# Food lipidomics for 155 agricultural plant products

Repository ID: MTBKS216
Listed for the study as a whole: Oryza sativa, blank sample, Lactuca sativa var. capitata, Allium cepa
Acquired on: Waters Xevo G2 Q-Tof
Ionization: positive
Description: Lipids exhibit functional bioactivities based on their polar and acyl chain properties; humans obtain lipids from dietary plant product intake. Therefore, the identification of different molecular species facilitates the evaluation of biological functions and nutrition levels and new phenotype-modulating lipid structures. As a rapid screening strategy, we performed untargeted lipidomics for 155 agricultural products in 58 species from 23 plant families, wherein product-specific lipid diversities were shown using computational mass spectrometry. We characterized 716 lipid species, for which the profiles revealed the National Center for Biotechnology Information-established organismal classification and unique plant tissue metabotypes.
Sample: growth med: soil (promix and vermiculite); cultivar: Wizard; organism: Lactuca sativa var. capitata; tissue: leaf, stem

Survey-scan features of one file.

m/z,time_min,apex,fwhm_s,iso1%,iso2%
784.573,6.65,8.6e2,8,44,-
716.511,6.65,6.9e2,5,-,-
149.935,6.65,6.8e2,4,-,-
898.737,6.65,6.5e2,16,-,-
691.506,6.65,5.8e2,8,-,-
263.234,6.65,5.1e2,3,-,-
1460.921,6.65,3.8e2,8,-,-
582.478,6.65,3.7e2,8,-,-
844.662,6.65,3.4e2,3,-,-
761.596,6.65,3.2e2,6,-,-
557.482,6.65,3.1e2,6,-,-
587.570,6.66,1.2e3,5,-,-
397.383,6.66,8.2e2,5,-,-
781.552,6.66,5.4e2,10,-,-
1446.944,6.66,5.1e2,7,-,-
910.745,6.66,4.9e2,4,-,-
866.676,6.66,4.1e2,3,-,-
899.752,6.66,3.8e2,2,-,-
709.679,6.66,3.2e2,3,-,-
716.517,6.66,3.8e2,7,-,-
627.579,6.66,3.7e2,5,-,-
1058.818,6.67,1.4e3,7,48,28
759.570,6.67,7.2e2,5,-,-
581.476,6.67,6.9e2,5,-,-
907.504,6.67,5.8e2,5,-,-
627.567,6.67,5.2e2,4,-,-
846.701,6.67,5.1e2,3,-,-
898.724,6.67,4.1e2,2,-,-
842.659,6.67,3.4e2,6,-,-
1059.782,6.68,7.6e2,3,-,-
896.696,6.68,5.0e2,3,-,-
895.530,6.68,4.3e2,10,-,-
190.964,6.68,4.1e2,6,-,-
188.960,6.68,4.1e2,6,-,-
947.771,6.68,3.7e2,4,-,-
409.387,6.68,3.4e2,3,-,-
1463.981,6.69,1.4e3,6,69,-
536.430,6.69,7.7e2,7,-,-
929.615,6.69,6.8e2,6,-,-
869.679,6.69,4.3e2,3,-,-
